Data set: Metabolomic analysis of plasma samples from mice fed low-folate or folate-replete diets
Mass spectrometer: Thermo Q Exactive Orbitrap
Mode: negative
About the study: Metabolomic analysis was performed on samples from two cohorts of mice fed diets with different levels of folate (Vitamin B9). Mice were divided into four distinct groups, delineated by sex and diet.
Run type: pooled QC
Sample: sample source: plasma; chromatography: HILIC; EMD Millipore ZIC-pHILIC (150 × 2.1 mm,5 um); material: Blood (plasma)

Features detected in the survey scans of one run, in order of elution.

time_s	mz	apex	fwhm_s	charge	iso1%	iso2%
1063	94.985	2.1e4	6	-	-	-
1063	234.945	2.0e4	51	-	-	-
1063	290.889	1.6e4	7	-	-	-
1063	432.817	1.6e4	7	-	-	-
1065	312.012	7.5e4	112	-	-	-
1065	125.900	5.4e4	7	-	-	-
1065	97.030	1.8e4	93	-	-	-
1065	348.883	1.6e4	12	-	-	-
1066	310.878	1.2e5	38	-	-	-
1066	282.911	2.6e4	25	-	-	-
1066	352.870	1.5e4	13	-	-	-
1067	350.871	9.6e4	18	-	-	-
1067	328.880	7.0e4	58	-	-	-
1067	377.984	5.5e4	56	-	-	-
1067	429.840	3.3e4	6	-	-	-
1067	323.875	3.2e4	12	-	-	-
1067	482.826	3.1e4	12	-	-	-
1067	437.827	1.9e4	24	-	-	-
1067	224.916	1.8e4	67	-	-	-
1068	394.852	5.7e4	12	-	-	-
1068	417.977	4.2e4	23	-	-	-
1068	418.867	4.0e4	12	-	-	-
1068	343.872	3.1e4	11	-	-	-
1068	286.923	3.1e4	24	-	-	-
1068	512.834	2.6e4	11	-	-	-
1068	523.941	2.5e4	17	-	-	-
1068	382.866	2.5e4	7	-	-	-
1068	396.854	2.5e4	10	-	-	-
1068	316.895	2.4e4	16	-	-	-
1068	449.836	2.3e4	6	-	-	-
1068	319.887	2.3e4	5	-	-	-
1068	378.874	1.9e4	15	-	-	-
1069	416.843	8.9e4	13	-	-	-
1069	434.858	6.6e4	10	-	-	-
1069	311.892	5.0e4	11	-	-	-
1069	474.849	4.4e4	12	-	-	-
1069	562.801	3.8e4	11	-	-	-
1069	434.843	3.8e4	11	-	-	-
1069	352.895	3.5e4	19	-	-	-
1069	483.948	3.4e4	15	-	-	-
1069	534.816	2.6e4	10	-	-	-
1069	629.907	2.6e4	12	-	-	-
1069	500.815	2.6e4	8	-	-	-
1069	441.848	2.1e4	7	-	-	-
1069	478.833	2.0e4	6	-	-	-
1069	695.881	1.9e4	7	-	-	-
1069	588.791	1.9e4	5	-	-	-
1069	424.855	1.9e4	5	-	-	-
1069	662.763	1.8e4	6	-	-	-
1071	344.878	6.4e4	10	-	-	-
1071	291.896	5.5e4	11	-	-	-
1071	364.874	5.3e4	11	-	-	-
1071	503.825	4.7e4	17	-	-	-
1071	523.821	3.9e4	29	-	-	-
1071	628.774	3.6e4	11	-	-	-
1071	303.903	3.3e4	19	-	-	-
1071	488.830	3.0e4	7	-	-	-
1071	589.914	2.5e4	13	-	-	-
1071	668.766	2.0e4	7	-	-	-
1071	250.921	1.8e4	5	-	-	-
1072	384.877	1.3e5	10	-	-	-
1072	580.815	6.7e4	12	-	-	-
1072	351.891	6.2e4	8	-	-	-
1072	331.895	5.9e4	11	-	-	-
1072	540.822	5.6e4	10	-	-	-
1072	450.843	5.3e4	10	-	-	-
1072	397.860	5.3e4	17	-	-	-
1072	646.788	4.4e4	17	-	-	-
1072	556.809	4.4e4	8	-	-	-
1072	576.806	4.1e4	34	-	-	-
1072	336.890	3.8e4	12	-	-	-
1072	470.843	3.3e4	13	-	-	-
1072	389.872	3.2e4	5	-	-	-
1072	112.999	2.0e4	16	-	-	-
1072	119.035	1.9e4	127	-	-	-
1073	125.900	7.3e4	11	-	-	-
1073	417.863	7.0e4	7	-	-	-
1073	373.886	4.7e4	30	-	-	-
1073	355.874	4.6e4	12	-	-	-
1073	356.886	4.6e4	10	-	-	-
1073	609.792	4.0e4	6	-	-	-
1073	495.836	4.0e4	7	-	-	-
1073	507.836	3.8e4	28	-	-	-
1073	409.868	3.7e4	18	-	-	-
1073	743.745	3.6e4	6	-	-	-
1073	568.816	3.4e4	10	-	-	-
1073	796.729	3.0e4	29	-	-	-
1073	734.740	2.2e4	12	-	-	-
1073	858.716	1.8e4	6	-	-	-
1073	234.159	1.7e4	28	-	-	-
1073	139.077	1.7e4	62	-	-	-
1074	735.756	5.2e4	28	-	-	-
1074	768.740	4.0e4	26	-	-	-
1074	700.759	3.0e4	6	-	-	-
1074	621.799	2.2e4	31	-	-	-
1074	437.859	2.2e4	12	-	-	-
1074	821.721	2.1e4	8	-	-	-
1074	385.378	1.9e4	7	-	-	-
1074	127.015	1.8e4	30	-	-	-
1074	211.135	1.8e4	29	-	-	-
1075	841.724	6.3e4	26	-	-	-
1075	560.318	4.7e4	25	-	-	-
1075	441.865	4.6e4	29	-	-	-
1075	760.754	4.4e4	25	-	-	-
1075	629.789	3.8e4	28	-	-	-
1075	91.639	3.5e4	7	-	-	-
1075	849.713	2.3e4	10	-	-	-
1075	125.025	1.7e4	81	-	-	-
1077	808.065	3.8e4	23	-	-	-
1077	372.895	3.3e4	34	-	-	-
1077	295.406	3.2e4	21	-	-	-
1077	871.378	3.0e4	21	-	-	-
1077	730.092	2.6e4	23	-	-	-
1077	759.413	2.5e4	7	-	-	-
1077	79.865	2.3e4	6	-	-	-
1077	764.741	2.0e4	7	-	-	-
1078	368.385	1.0e5	23	-	-	-
1078	314.901	7.9e4	28	-	-	-
1078	758.760	6.0e4	23	-	-	-
1078	114.937	4.8e4	177	-	-	-
1078	82.975	4.4e4	6	-	-	-
1078	682.774	4.3e4	25	-	-	-
1078	484.852	4.0e4	29	-	-	-
1078	310.936	3.0e4	23	-	-	-
1078	958.681	2.9e4	20	-	-	-
1078	205.833	2.3e4	98	-	-	-
1078	727.762	1.8e4	11	-	-	-
1078	94.030	1.6e4	35	-	-	-
1079	983.679	7.8e4	17	-	-	-
1079	799.732	5.2e4	13	-	-	-
1079	754.757	4.1e4	7	-	-	-
1079	898.211	4.0e4	15	-	-	-
1079	813.734	4.0e4	20	-	-	-
1079	162.967	3.3e4	18	-	-	-
1079	951.693	2.9e4	8	-	-	-
1079	93.019	2.1e4	59	-	-	-
1079	99.009	1.7e4	90	-	-	-
1079	251.166	1.7e4	47	-	-	-
1079	115.004	1.7e4	8	-	-	-
1079	197.958	1.7e4	8	-	-	-
1079	97.030	1.5e4	7	-	-	-
1080	526.829	1.1e5	13	-	-	-
1080	772.251	7.7e4	18	2	114	-
1080	633.298	6.1e4	20	2	62	-
1080	162.953	5.7e4	11	-	-	-
1080	767.753	5.5e4	12	3	77	-
1080	970.690	5.5e4	25	-	-	-
1080	580.314	4.2e4	23	-	-	-
1080	909.373	3.9e4	10	-	-	-
1080	822.724	3.2e4	23	-	-	-
1080	830.054	3.1e4	21	-	-	-
1080	765.414	2.9e4	26	-	-	-
1080	103.414	2.4e4	10	-	-	-
1080	454.353	2.2e4	11	-	-	-
1080	163.015	2.1e4	12	-	-	-
1080	702.771	2.0e4	8	-	-	-
1081	895.374	1.4e5	19	-	-	-
1081	453.851	1.3e5	24	-	-	-
1081	348.388	9.4e4	26	-	-	-
1081	145.984	7.8e4	14	-	-	-
1081	739.263	7.4e4	18	-	-	-
1081	613.302	7.3e4	20	2	107	-
1081	696.775	7.2e4	17	-	-	-
1081	845.230	6.9e4	18	-	-	-
1081	873.718	5.7e4	15	-	-	-
1081	966.019	5.6e4	15	-	-	-
1081	931.196	4.2e4	14	2	160	-
1081	874.052	4.1e4	14	-	-	-
1081	790.078	4.1e4	19	-	-	-
1081	803.407	4.1e4	20	-	-	-
1081	845.398	3.4e4	11	-	-	-
1081	787.403	3.4e4	23	-	-	-
1081	966.353	3.2e4	6	-	-	-
1081	885.700	3.0e4	25	-	-	-
1081	896.041	3.0e4	11	-	-	-
1081	648.121	2.9e4	14	-	-	-
1081	79.865	2.9e4	6	-	-	-
1081	256.927	2.3e4	14	-	-	-
1081	843.723	2.2e4	14	-	-	-
1081	508.838	1.8e4	23	-	-	-
1083	202.953	1.0e5	17	-	-	-
1083	272.922	9.9e4	17	-	-	-
1083	204.971	9.6e4	14	-	-	-
1083	666.283	8.6e4	14	2	64	-
1083	789.743	8.4e4	18	-	-	-
1083	125.900	7.6e4	8	-	-	-
1083	686.282	6.1e4	21	2	91	-
1083	270.943	5.7e4	8	-	-	-
1083	894.706	5.2e4	24	-	-	-
1083	825.398	4.9e4	14	3	241	-
1083	838.397	4.7e4	20	-	-	-
1083	266.930	4.6e4	30	-	-	-
1083	182.989	4.4e4	17	-	-	-
1083	296.909	4.2e4	15	-	-	-
1083	134.986	4.0e4	28	-	-	-
1083	376.908	3.7e4	11	-	-	-
1083	190.956	3.4e4	17	-	-	-
1083	979.348	3.3e4	12	-	-	-
1083	306.922	3.1e4	32	-	-	-
1083	442.866	3.0e4	29	-	-	-
1083	951.195	3.0e4	12	-	-	-
1083	386.882	2.4e4	21	-	-	-
1083	416.900	2.2e4	6	-	-	-
1083	171.961	2.1e4	7	-	-	-
1084	950.694	9.2e4	17	-	-	-
1084	652.793	8.1e4	28	-	-	-
1084	803.075	7.3e4	11	-	-	-
1084	864.725	7.2e4	24	-	-	-
1084	719.267	7.0e4	21	-	-	-
1084	860.723	5.4e4	11	-	-	-
1084	82.975	4.9e4	8	-	-	-
1084	402.873	4.9e4	30	-	-	-
1084	91.640	4.5e4	17	-	-	-
1084	200.958	4.3e4	28	-	-	-
1084	866.720	4.3e4	20	-	-	-
1084	719.099	3.8e4	13	3	78	-
1084	228.921	3.6e4	17	-	-	-
1084	122.963	3.5e4	10	-	-	-
1084	794.733	3.2e4	16	-	-	-
1084	601.802	3.1e4	29	-	-	-
1084	697.109	2.2e4	12	-	-	-
1084	888.043	2.2e4	10	-	-	-
1085	335.901	8.8e4	26	-	-	-
1085	895.708	7.5e4	13	-	-	-
1085	230.936	7.4e4	18	-	-	-
1085	246.943	6.7e4	18	-	-	-
1085	944.029	6.0e4	17	-	-	-
1085	739.764	5.9e4	14	-	-	-
1085	788.741	5.7e4	16	-	-	-
1085	162.955	5.1e4	5	-	-	-
1085	754.422	4.0e4	21	-	-	-
1085	909.040	3.8e4	13	-	-	-
1085	914.701	3.7e4	20	-	-	-
1085	614.805	2.6e4	24	-	-	-
1085	694.769	2.6e4	28	-	-	-
1085	904.203	2.4e4	11	-	-	-
1085	400.842	2.2e4	13	-	-	-
1085	836.058	2.1e4	20	-	-	-
1085	240.950	2.0e4	18	-	-	-
1085	221.119	1.9e4	13	-	-	-
1085	752.082	1.8e4	16	-	-	-
1085	121.041	1.8e4	41	-	-	-
1085	172.955	1.5e4	5	-	-	-
1086	732.096	1.2e5	18	-	-	-
1086	683.444	1.0e5	15	-	-	-
1086	295.908	7.2e4	24	-	-	-
1086	792.247	7.2e4	19	-	-	-
1086	878.215	5.4e4	19	2	96	-
1086	826.735	4.0e4	24	-	-	-
1086	732.430	3.9e4	15	-	-	-
1086	800.734	3.4e4	25	-	-	-
1086	755.757	3.3e4	23	-	-	-
1086	142.983	3.3e4	18	-	-	-
1086	795.406	3.1e4	20	-	-	-
1086	984.180	2.4e4	13	-	-	-
1087	401.872	1.4e5	29	-	-	-
1087	401.371	1.1e5	26	-	-	-
1087	825.064	6.2e4	14	-	-	-
1087	860.388	5.0e4	14	-	-	-
1087	654.788	4.9e4	12	-	-	-
1087	838.729	4.6e4	20	-	-	-
1087	683.778	4.0e4	19	-	-	-
1087	782.079	2.7e4	18	-	-	-
1087	944.361	2.6e4	11	-	-	-
1087	821.722	2.6e4	10	-	-	-
1087	865.377	2.4e4	26	-	-	-
1087	732.761	2.2e4	17	-	-	-
1087	724.763	1.8e4	11	-	-	-
1087	76.200	1.6e4	14	-	-	-
1087	82.087	1.6e4	14	-	-	-
1088	825.232	7.3e4	18	-	-	-
1088	843.387	4.0e4	21	-	-	-
1088	707.770	3.2e4	28	-	-	-
1088	780.747	2.7e4	21	-	-	-
1088	715.757	2.5e4	28	-	-	-
1088	858.048	2.5e4	23	-	-	-
1088	906.697	2.4e4	10	-	-	-
1088	103.414	2.2e4	10	-	-	-
1088	806.727	2.1e4	7	-	-	-
1088	478.858	2.1e4	18	-	-	-
1088	334.889	1.9e4	7	-	-	-
1088	123.045	1.6e4	22	-	-	-
1090	852.718	6.4e4	25	1	30	-
1090	845.730	4.0e4	19	-	-	-
1090	817.401	3.5e4	19	-	-	-
1090	792.747	3.5e4	20	-	-	-
1090	947.686	2.7e4	26	-	-	-
1090	905.696	2.6e4	26	-	-	-
1091	125.900	6.6e4	14	-	-	-
1091	932.699	3.1e4	23	-	-	-
1091	548.817	2.8e4	32	-	-	-
1091	674.781	2.0e4	12	-	-	-
1092	364.874	5.8e4	12	-	-	-
1092	779.735	5.4e4	13	-	-	-
1092	830.729	2.8e4	23	-	-	-
1092	874.705	2.0e4	8	-	-	-
1093	900.698	3.2e4	23	-	-	-
1093	832.715	3.0e4	28	-	-	-
1093	662.773	2.6e4	26	-	-	-
1093	759.413	2.5e4	14	-	-	-
1093	439.864	2.0e4	12	-	-	-
1093	438.866	1.8e4	8	-	-	-
1094	746.750	6.1e4	29	-	-	-
1094	640.783	5.5e4	16	-	-	-
1094	417.862	4.5e4	16	1	40	-
1094	693.767	4.1e4	17	-	-	-
1094	462.850	3.8e4	12	-	-	-
1094	763.763	3.7e4	10	-	-	-
1094	783.758	3.3e4	11	-	-	-
1094	417.976	2.3e4	17	-	-	-
1094	404.873	1.7e4	6	-	-	-
1096	551.828	7.0e4	10	-	-	-
1096	620.787	5.4e4	18	-	-	-
1096	604.812	4.5e4	11	-	-	-
1096	624.809	4.5e4	16	-	-	-
1096	657.795	4.2e4	8	-	-	-
1096	515.832	4.0e4	14	-	-	-
1096	587.800	3.8e4	17	-	-	-
1096	571.826	3.2e4	8	-	-	-
1096	743.745	3.1e4	14	-	-	-
1096	710.779	3.0e4	11	-	-	-
1096	461.838	2.9e4	13	-	-	-
1096	816.743	2.8e4	11	-	-	-
1096	836.741	2.6e4	10	-	-	-
1096	754.737	2.4e4	10	-	-	-
1096	849.712	2.1e4	11	-	-	-
1096	234.945	1.8e4	13	-	-	-
1097	840.707	8.3e4	13	-	-	-
1097	808.758	6.7e4	10	-	-	-
1097	673.771	4.9e4	17	-	-	-
1097	730.776	4.5e4	8	-	-	-
1097	726.751	4.5e4	17	1	51	-
1097	567.804	3.8e4	19	-	-	-
1097	286.917	3.5e4	11	-	-	-
1097	425.846	1.8e4	15	-	-	-
1097	119.035	1.5e4	28	-	-	-
1098	339.900	8.0e4	13	-	-	-
1098	375.870	7.4e4	12	-	-	-
1098	596.825	6.9e4	12	-	-	-
1098	914.723	4.1e4	11	-	-	-
1098	677.793	4.0e4	10	-	-	-
1098	518.843	1.9e4	6	-	-	-
1098	445.864	1.8e4	7	-	-	-
1099	408.856	1.3e5	14	-	-	-
1099	392.882	1.1e5	11	-	-	-
1099	424.888	9.8e4	11	-	-	-
1099	359.896	9.1e4	12	-	-	-
1099	668.766	3.0e4	12	-	-	-
1099	648.770	2.5e4	10	-	-	-
1099	352.895	2.4e4	15	-	-	-
1099	351.909	1.9e4	10	-	-	-
1099	681.757	1.8e4	7	-	-	-
1100	734.739	6.5e4	13	-	-	-
1100	562.801	6.3e4	16	-	-	-
1100	490.859	6.1e4	13	-	-	-
1100	946.672	4.7e4	12	-	-	-
1100	530.852	4.6e4	11	-	-	-
1100	701.753	2.7e4	7	-	-	-
1100	534.816	2.5e4	10	-	-	-
1100	434.844	2.4e4	18	-	-	-
1100	575.790	2.2e4	7	-	-	-
1100	458.831	2.2e4	15	-	-	-
1100	702.792	2.1e4	8	-	-	-
1100	488.829	1.9e4	7	-	-	-
1100	312.903	1.7e4	17	-	-	-
1100	596.788	1.7e4	11	-	-	-
1102	522.807	1.1e5	15	-	-	-
1102	278.931	1.0e5	16	-	-	-
1102	355.873	9.6e4	15	-	-	-
1102	628.774	8.6e4	15	-	-	-
1102	252.951	5.9e4	12	-	-	-
1102	856.680	3.6e4	12	-	-	-
1102	296.941	3.0e4	16	-	-	-
1102	392.864	2.6e4	12	-	-	-
1102	595.786	2.4e4	11	-	-	-
1102	662.762	2.1e4	12	-	-	-
1102	211.958	2.0e4	10	-	-	-
1102	408.914	1.9e4	12	-	-	-
1102	99.009	1.8e4	25	-	-	-
1102	331.913	1.7e4	8	-	-	-
1102	405.848	1.6e4	13	-	-	-
1102	792.783	1.6e4	5	-	-	-
1102	531.809	1.6e4	11	-	-	-
1102	564.796	1.6e4	16	-	-	-
1102	372.861	1.5e4	8	-	-	-
1103	363.860	3.1e4	10	-	-	-
1103	302.949	2.9e4	11	-	-	-
1103	684.741	2.7e4	12	-	-	-
1103	368.922	2.7e4	12	-	-	-
1103	556.796	2.0e4	10	-	-	-
1103	762.723	2.0e4	11	-	-	-
1103	388.867	2.0e4	11	-	-	-
1103	580.851	1.8e4	6	-	-	-
1104	644.748	4.9e4	13	-	-	-
1104	656.756	2.8e4	11	-	-	-
1104	284.899	2.6e4	16	-	-	-
1104	196.985	2.4e4	17	-	-	-
1104	872.654	2.3e4	16	-	-	-
1104	962.643	2.2e4	8	-	-	-
1105	424.830	4.6e4	12	-	-	-
